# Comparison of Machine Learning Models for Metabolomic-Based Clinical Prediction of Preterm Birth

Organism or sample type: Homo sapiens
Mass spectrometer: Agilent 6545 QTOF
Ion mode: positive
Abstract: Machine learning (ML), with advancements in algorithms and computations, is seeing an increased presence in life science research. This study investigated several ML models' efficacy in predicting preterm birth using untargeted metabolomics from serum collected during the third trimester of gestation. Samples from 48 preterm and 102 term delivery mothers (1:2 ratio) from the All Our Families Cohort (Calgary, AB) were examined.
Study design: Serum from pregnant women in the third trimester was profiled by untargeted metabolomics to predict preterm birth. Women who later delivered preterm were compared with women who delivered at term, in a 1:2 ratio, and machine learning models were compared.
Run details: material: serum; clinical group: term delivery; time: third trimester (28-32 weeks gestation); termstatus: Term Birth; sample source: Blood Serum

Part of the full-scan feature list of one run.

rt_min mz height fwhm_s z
4.25 217.097 1.1e3 3 -
4.25 532.739 8.7e2 4 2
4.25 742.397 7.0e2 9 -
4.25 657.292 2.4e3 3 1
4.25 529.731 1.5e3 3 2
4.25 723.403 1.2e3 12 1
4.25 287.144 1.1e3 5 -
4.25 986.565 8.5e2 6 -
4.26 765.416 1.9e3 12 1
4.26 671.379 9.6e2 14 -
4.26 694.789 9.5e2 3 2
4.26 361.151 8.9e2 6 -
4.26 294.084 7.6e2 6 -
4.26 463.529 2.6e3 3 3
4.26 635.351 2.1e3 7 1
4.26 450.880 2.0e3 3 3
4.26 347.899 1.9e3 4 -
4.26 434.518 1.6e3 3 3
4.26 348.150 1.3e3 4 -
4.26 950.518 1.2e3 11 -
4.26 697.798 7.3e2 3 2
4.27 686.807 2.7e3 3 2
4.27 175.073 1.1e3 4 -
4.27 421.869 1.1e3 3 3
4.27 889.512 7.0e2 11 -
4.27 326.391 7.0e2 3 -
4.28 705.392 1.8e3 13 -
4.28 643.291 1.7e3 3 2
4.28 326.141 1.0e3 3 -
4.28 269.099 9.7e2 4 -
4.28 207.062 8.4e2 15 -
4.28 987.561 7.3e2 32 -
4.28 253.140 6.2e2 5 -
4.28 223.144 4.1e3 4 1
4.28 768.847 8.6e2 3 2
4.28 651.274 6.9e2 3 2
4.28 571.308 6.2e2 14 -
4.28 555.312 5.9e2 24 -
4.28 951.520 5.8e2 12 -
4.29 208.094 1.5e3 3 -
4.29 177.052 2.2e3 4 -
4.29 169.086 1.4e3 5 -
4.29 706.394 7.6e2 12 -
4.29 109.064 5.9e2 5 -
4.30 416.212 1.6e3 4 1
4.30 135.080 9.8e2 3 -
4.30 319.168 6.9e2 5 -
4.30 273.130 1.7e3 3 -
4.30 443.148 1.6e3 3 1
4.30 152.070 1.6e3 4 -
4.30 654.370 6.0e2 10 -
4.31 175.034 3.4e3 7 -
4.31 737.419 2.7e3 23 1
4.31 712.387 8.3e2 14 -
4.31 194.115 8.1e2 5 -
4.31 234.109 2.6e3 3 -
4.31 267.120 1.9e3 8 1
4.31 552.313 1.7e3 6 -
4.31 170.096 8.5e2 4 -
4.32 363.197 3.3e3 4 -
4.32 227.103 2.1e3 3 2
4.32 441.737 7.6e2 3 -
4.32 671.271 7.0e2 3 -
4.32 158.118 7.0e2 3 -
4.32 505.221 6.4e2 4 -
4.32 574.357 5.9e2 6 -
4.33 415.252 3.1e3 3 1
4.33 254.135 1.8e3 4 -
4.33 202.180 1.4e3 3 -
4.33 134.060 7.3e2 3 -
4.33 453.207 7.2e2 3 -
4.34 418.229 7.3e2 18 -
4.34 630.794 7.0e2 5 2
4.34 560.311 6.4e2 21 -
4.35 755.311 1.9e3 4 2
4.35 214.106 1.5e3 4 -
4.35 386.203 1.1e3 4 1
4.35 763.293 1.0e3 3 2
4.35 782.447 9.1e2 20 -
4.35 507.195 9.0e2 4 -
4.35 514.519 6.1e2 3 3
4.35 380.649 5.8e2 3 -
4.35 376.906 3.6e3 3 -
4.35 752.303 2.8e3 3 2
4.35 876.485 1.4e3 14 -
4.35 179.067 8.9e2 5 -
4.35 766.302 8.9e2 4 2
4.36 922.523 2.6e3 1 1
4.36 496.549 1.2e3 3 3
4.36 154.086 3.2e3 3 -
4.36 781.444 2.3e3 17 -
4.36 136.075 7.9e2 8 -
4.36 507.529 6.6e2 4 3
4.37 196.094 4.2e3 4 -
4.37 400.219 1.5e3 13 -
4.37 114.091 1.2e3 4 -
4.37 779.432 9.3e2 23 1
4.37 877.486 6.6e2 13 -
4.37 247.141 5.8e2 4 -
4.37 419.756 1.3e3 12 1
4.37 557.293 6.8e2 35 -
4.37 545.270 6.7e2 4 2
4.38 120.055 9.9e2 3 -
4.38 834.470 8.2e2 17 -
4.38 620.339 7.2e2 18 1
4.39 213.109 4.4e3 4 -
4.39 763.434 4.4e3 16 1
4.39 303.140 2.7e3 7 1
4.39 166.122 1.4e3 3 -
4.39 248.125 6.0e2 4 -
4.39 513.267 6.0e2 13 -
4.39 816.460 1.1e3 15 1
4.39 217.098 9.0e2 3 -
4.39 583.310 7.3e2 7 -
4.39 721.389 7.2e2 7 1
4.39 333.150 7.2e2 3 -
4.39 173.108 5.9e2 4 -
4.39 430.746 5.8e2 14 -
4.40 161.057 6.5e2 3 -
4.40 420.257 6.4e2 12 2
4.40 446.258 4.2e3 3 1
4.40 429.232 7.9e2 3 -
4.41 239.088 2.4e3 17 -
4.41 235.070 1.2e3 3 -
4.41 377.175 9.9e2 4 -
4.41 234.094 7.3e2 4 -
4.41 284.146 1.8e3 3 1
4.42 427.754 7.2e2 11 -
4.42 609.790 3.4e3 4 2
4.42 739.330 3.1e3 4 2
4.42 361.182 1.4e3 3 -
4.42 493.223 7.4e2 3 3
4.42 419.511 7.0e2 3 3
4.42 750.320 6.5e2 4 2
4.42 380.252 6.2e2 3 -
4.43 223.093 3.4e3 6 1
4.43 506.277 9.5e2 14 -
4.43 505.871 9.4e2 4 3
4.43 303.167 8.9e2 14 -
4.43 183.101 8.1e2 4 -
4.43 111.116 6.8e2 3 -
4.43 497.773 6.5e2 12 -
4.43 666.380 6.3e2 26 -
4.43 172.132 5.8e2 3 -
4.44 972.558 3.9e3 12 -
4.44 255.119 1.6e3 8 -
4.44 663.382 1.0e3 9 -
4.44 747.419 8.0e2 10 1
4.45 516.757 3.1e3 3 2
4.45 749.381 1.7e3 3 1
4.45 253.104 1.7e3 11 -
4.45 475.791 6.6e2 12 -
4.45 506.778 5.9e2 13 -
4.46 989.565 3.5e3 13 1
4.46 191.067 3.0e3 4 -
4.46 497.272 1.7e3 23 -
4.46 973.562 1.3e3 13 1
4.46 746.419 1.3e3 10 -
4.46 893.516 8.3e2 40 -
4.46 253.153 6.7e2 3 -
4.47 249.116 1.6e3 3 -
4.47 823.455 6.0e2 17 1
4.47 257.098 2.5e3 5 -
4.47 459.278 2.3e3 3 1
4.47 487.174 1.6e3 3 -
4.47 209.114 1.5e3 4 -
4.47 475.290 1.2e3 14 -
4.47 808.830 8.9e2 3 2
4.47 285.129 7.9e2 8 -
4.47 549.247 7.2e2 3 -
4.47 497.233 6.3e2 3 -
4.48 892.512 1.5e3 17 -
4.48 460.237 9.4e2 4 -
4.48 505.272 5.9e2 21 -
4.49 207.098 1.7e3 9 -
4.49 494.274 5.8e2 13 2
4.49 874.502 2.8e3 16 1
4.49 174.128 2.6e3 6 -
4.49 258.131 9.5e2 9 -
4.49 486.280 9.1e2 11 1
4.49 254.174 7.2e2 4 -
4.49 542.315 6.3e2 11 -
4.50 240.180 3.6e3 3 -
4.50 407.223 2.1e3 3 1
4.50 223.154 1.8e3 3 -
4.50 179.067 9.3e2 5 -
4.50 331.171 6.1e2 7 -
4.50 241.104 2.8e3 5 1
4.50 185.128 1.7e3 3 -
4.50 849.489 9.6e2 22 -
4.51 344.193 1.0e3 5 -
4.51 562.313 6.9e2 12 -
4.51 927.527 6.8e2 17 -
4.52 848.486 1.8e3 22 -
4.52 194.115 1.4e3 4 -
4.52 561.811 1.2e3 12 1
4.52 175.075 1.0e3 4 -
4.52 890.501 6.4e2 33 -
4.52 222.110 6.0e2 4 -
4.53 511.287 1.3e3 15 -
4.53 197.115 9.2e2 4 -
4.53 541.815 7.4e2 13 -
4.54 476.268 5.9e2 14 -
4.54 552.806 1.5e3 12 2
4.54 567.330 1.3e3 10 -
4.54 731.408 7.7e2 14 -
4.54 123.044 7.5e2 4 -
4.54 186.112 5.9e2 3 -
4.55 514.306 1.6e3 14 1
4.55 986.572 1.2e3 17 -
4.55 530.824 1.1e3 11 2
4.55 289.159 9.5e2 4 -
4.55 271.114 8.2e2 7 -
4.55 490.284 3.2e3 3 1
4.55 857.487 8.4e2 11 1
4.55 473.257 8.4e2 4 -
4.56 608.340 1.9e3 20 -
4.56 617.345 1.5e3 13 2
4.56 959.554 1.2e3 22 -
4.56 560.805 7.9e2 8 2
4.56 166.086 6.2e2 4 -
4.56 549.807 5.8e2 12 2
4.56 229.105 1.7e3 7 -
4.57 170.118 1.4e3 3 -
4.57 248.125 1.3e3 3 -
4.57 188.128 7.5e2 3 -
4.57 386.203 3.6e3 4 1
4.57 985.570 2.2e3 14 -
4.57 213.073 1.3e3 3 -
4.57 608.841 1.0e3 10 -
4.57 180.101 7.4e2 5 -
4.57 960.556 7.0e2 23 -
4.58 588.373 3.3e3 4 1
4.58 129.091 1.7e3 4 -
4.58 313.664 9.1e2 4 2
4.58 253.141 6.8e2 6 -
4.58 616.341 6.6e2 25 -
4.58 240.156 6.0e2 3 -
4.58 294.690 1.2e3 4 2
4.58 224.127 6.4e2 4 -
4.59 566.329 3.7e3 11 -
4.60 257.135 3.2e3 3 -
4.60 609.343 7.3e2 19 -
4.60 323.122 6.9e2 4 -
4.60 358.208 1.4e3 4 1
4.60 196.096 7.6e2 6 -
4.61 347.166 1.7e3 7 -
4.61 503.305 1.4e3 3 1
4.61 271.128 9.7e2 3 -
4.61 593.274 6.0e2 3 -
4.61 273.130 2.0e3 7 1
4.62 255.120 4.1e3 4 1
4.62 199.131 1.1e3 3 -
4.62 586.357 8.7e2 13 -
4.62 193.083 3.9e3 4 1
4.62 402.235 2.5e3 3 1
4.62 930.547 2.1e3 13 -
4.62 531.200 1.2e3 3 -
4.62 124.036 1.1e3 5 -
4.63 209.078 2.5e3 6 -
4.63 331.209 1.6e3 3 -
4.63 128.106 1.1e3 4 -
4.63 265.103 1.0e3 12 -
4.63 145.101 9.4e2 5 -
4.63 239.070 8.9e2 3 -
4.63 504.268 6.2e2 3 -
4.63 642.390 6.0e2 12 2
4.63 239.088 2.5e3 4 1
4.63 117.549 1.8e3 3 -
4.63 150.089 1.1e3 4 -
4.63 104.044 9.2e2 3 -
4.63 138.062 6.3e2 4 -
4.63 842.475 5.8e2 17 -
4.63 777.447 5.8e2 22 -
4.64 225.073 3.6e3 4 -
4.64 673.381 9.6e2 12 -
4.64 153.554 8.5e2 4 -
4.64 586.859 7.2e2 12 -
4.64 931.543 7.1e2 15 1
4.64 774.448 6.0e2 16 -
4.64 623.354 5.8e2 24 -
4.65 144.549 2.3e3 6 -
4.65 311.079 1.3e3 6 -
4.65 451.249 1.2e3 4 -
4.65 221.078 2.7e3 4 1
4.65 203.044 1.4e3 3 -
4.65 663.874 1.4e3 11 2
4.65 652.882 6.0e2 11 -
4.65 453.342 5.9e2 4 -
4.66 622.355 8.5e2 20 -
4.66 719.408 1.8e3 17 -
4.66 469.277 1.1e3 7 1
4.66 234.122 8.0e2 3 -
4.66 531.801 6.6e2 14 -
4.67 192.101 8.4e2 3 -
4.67 695.393 6.1e2 19 -
4.67 641.891 7.2e2 11 -
4.68 183.062 2.3e3 4 -
4.68 672.879 1.3e3 13 -
4.68 205.044 7.6e2 3 -
4.68 664.877 5.9e2 11 -
4.68 561.247 2.6e3 3 1
4.68 534.310 1.5e3 3 1
4.68 672.376 6.1e2 20 -
4.69 207.099 3.6e3 5 1
4.69 233.114 1.3e3 3 -
4.70 262.089 9.2e2 3 -
4.70 400.219 6.5e2 4 -
4.70 279.119 6.1e2 7 -
4.70 285.005 9.5e2 3 -
4.70 244.084 6.1e2 4 -
4.71 229.106 3.4e3 3 1
4.71 163.549 1.7e3 3 -
4.71 350.224 1.2e3 11 2
4.71 671.876 7.2e2 19 -
4.71 143.117 6.4e2 3 -
4.71 291.080 6.0e2 3 -
4.71 471.736 2.6e3 3 2
4.71 257.135 2.3e3 4 -
4.71 211.057 2.3e3 4 -
4.71 261.156 7.9e2 3 -
4.71 670.881 6.4e2 15 -
4.72 728.413 1.4e3 12 2
4.72 775.445 1.3e3 14 -
4.72 250.143 1.2e3 3 -
4.72 699.441 1.1e3 13 -
4.72 720.411 9.4e2 15 -
4.72 679.885 7.5e2 9 -
4.72 143.036 7.1e2 3 -
4.72 734.421 6.6e2 20 -
4.72 805.960 6.2e2 12 -
4.72 327.476 5.7e2 1 -
4.72 782.944 7.0e2 15 -
4.73 120.080 4.4e3 3 1
4.73 564.357 2.0e3 3 1
4.73 335.135 1.4e3 3 -
4.73 783.947 1.3e3 11 2
4.73 296.151 8.6e2 3 -
4.73 727.410 8.0e2 17 -
4.73 103.054 7.4e2 3 -
4.73 547.329 6.5e2 4 -
4.73 268.151 7.8e2 3 -
4.74 219.098 2.1e3 3 -
4.74 719.909 1.0e3 12 1
4.74 587.836 6.4e2 12 2
4.74 301.161 6.2e2 9 -
4.74 774.942 1.2e3 11 -
4.74 697.423 6.9e2 13 -
4.74 452.736 6.9e2 5 2
4.74 733.423 6.2e2 23 -
4.75 238.143 1.4e3 3 -
4.75 597.765 8.5e2 3 2
4.75 806.460 6.8e2 17 2
4.75 411.496 6.0e2 3 3
4.76 677.398 2.8e3 15 -
4.76 726.414 7.8e2 17 -
4.76 587.336 7.4e2 13 1
4.76 608.755 6.7e2 3 2
4.76 553.245 3.9e3 3 1
4.76 383.130 2.1e3 4 1
4.76 343.135 7.7e2 3 -
4.76 216.099 6.8e2 4 -
4.76 406.259 6.7e2 10 -
4.77 363.477 6.9e2 4 3
4.77 727.909 6.3e2 14 -
4.77 414.235 1.1e3 20 -
4.77 592.345 1.1e3 11 1
4.77 416.749 8.7e2 10 -
4.77 253.140 8.6e2 8 -
4.77 840.484 6.9e2 15 -
4.77 481.276 6.8e2 8 -
4.77 544.712 6.2e2 2 -
4.77 427.740 6.1e2 13 -
4.78 830.476 1.4e3 15 2
4.78 678.397 1.1e3 17 -
4.78 783.444 6.7e2 16 -
4.78 791.456 6.5e2 13 -
4.78 126.091 3.0e3 3 -
4.78 251.174 1.8e3 3 -
4.78 525.739 1.2e3 3 2
4.78 121.088 9.4e2 3 -
4.78 495.275 6.5e2 4 -
4.78 289.159 6.2e2 16 -
4.79 239.088 1.7e3 4 -
4.79 391.192 1.2e3 7 -
4.79 255.120 3.3e3 5 1
4.79 846.506 3.1e3 19 -
4.79 775.945 6.6e2 15 -
4.79 273.159 6.1e2 4 -
4.80 405.758 1.2e3 12 -
4.80 643.372 6.2e2 13 -
4.81 269.135 3.5e3 5 -
4.81 666.270 1.5e3 4 2
4.81 655.279 1.5e3 4 2
4.81 839.481 1.4e3 12 2
4.81 345.150 1.2e3 3 -
4.81 895.516 1.1e3 12 1
4.81 127.074 1.0e3 6 -
4.81 449.837 7.6e2 4 3
4.81 161.057 7.0e2 3 -
